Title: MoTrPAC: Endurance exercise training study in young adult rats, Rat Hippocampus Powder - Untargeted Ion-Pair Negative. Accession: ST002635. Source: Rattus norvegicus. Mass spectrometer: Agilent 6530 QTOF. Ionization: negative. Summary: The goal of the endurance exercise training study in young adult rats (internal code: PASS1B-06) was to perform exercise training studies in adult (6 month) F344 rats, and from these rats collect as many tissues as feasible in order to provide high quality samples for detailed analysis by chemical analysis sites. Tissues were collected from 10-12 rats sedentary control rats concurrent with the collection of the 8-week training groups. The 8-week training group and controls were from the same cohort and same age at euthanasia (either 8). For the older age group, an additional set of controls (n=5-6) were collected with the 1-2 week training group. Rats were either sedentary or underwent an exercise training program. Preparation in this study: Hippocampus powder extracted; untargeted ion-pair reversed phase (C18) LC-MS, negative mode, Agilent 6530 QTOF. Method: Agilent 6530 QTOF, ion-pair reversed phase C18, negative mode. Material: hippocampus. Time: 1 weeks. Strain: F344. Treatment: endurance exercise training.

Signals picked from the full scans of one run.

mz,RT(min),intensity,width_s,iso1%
1081.719,16.30,7.3e3,42,8
549.292,16.30,6.4e3,8,34
741.809,16.32,7.2e3,82,-
982.992,16.45,5.9e5,4,21
980.017,16.45,3.9e5,4,22
955.971,16.45,2.4e4,5,-
470.261,16.47,8.7e3,8,34
978.595,16.57,2.4e4,7,65
915.599,16.57,1.5e4,7,77
1062.019,16.57,1.5e4,10,102
1073.010,16.57,7.2e3,9,91
1189.443,16.65,6.1e3,63,-
1019.489,16.68,1.3e4,64,49
1104.467,16.88,8.9e3,64,48
532.248,17.03,6.1e3,11,28
283.265,17.05,3.4e5,7,19
567.536,17.05,5.5e4,7,38
589.518,17.05,5.4e4,8,43
368.242,17.05,5.3e4,10,21
365.268,17.05,5.2e4,11,24
985.832,17.05,1.7e4,11,55
450.245,17.05,1.6e4,11,25
447.270,17.05,1.5e4,11,29
671.521,17.05,1.2e4,8,47
529.273,17.05,5.4e3,10,33
951.896,17.07,2.0e4,12,84
674.496,17.07,8.6e3,8,45
453.220,17.07,6.4e3,11,26
916.472,17.13,1.9e4,11,103
309.280,17.18,8.9e3,8,32
1117.511,17.18,7.8e3,10,-
1074.019,17.20,2.3e4,10,108
1063.027,17.22,5.6e4,10,104
1084.033,17.22,1.6e4,10,123
1116.510,17.22,1.0e4,11,101
1095.023,17.22,7.3e3,10,101
446.331,17.23,6.0e3,8,29
326.193,17.30,2.5e4,124,16
124.984,17.32,1.6e4,139,-
311.169,17.48,6.5e3,87,-
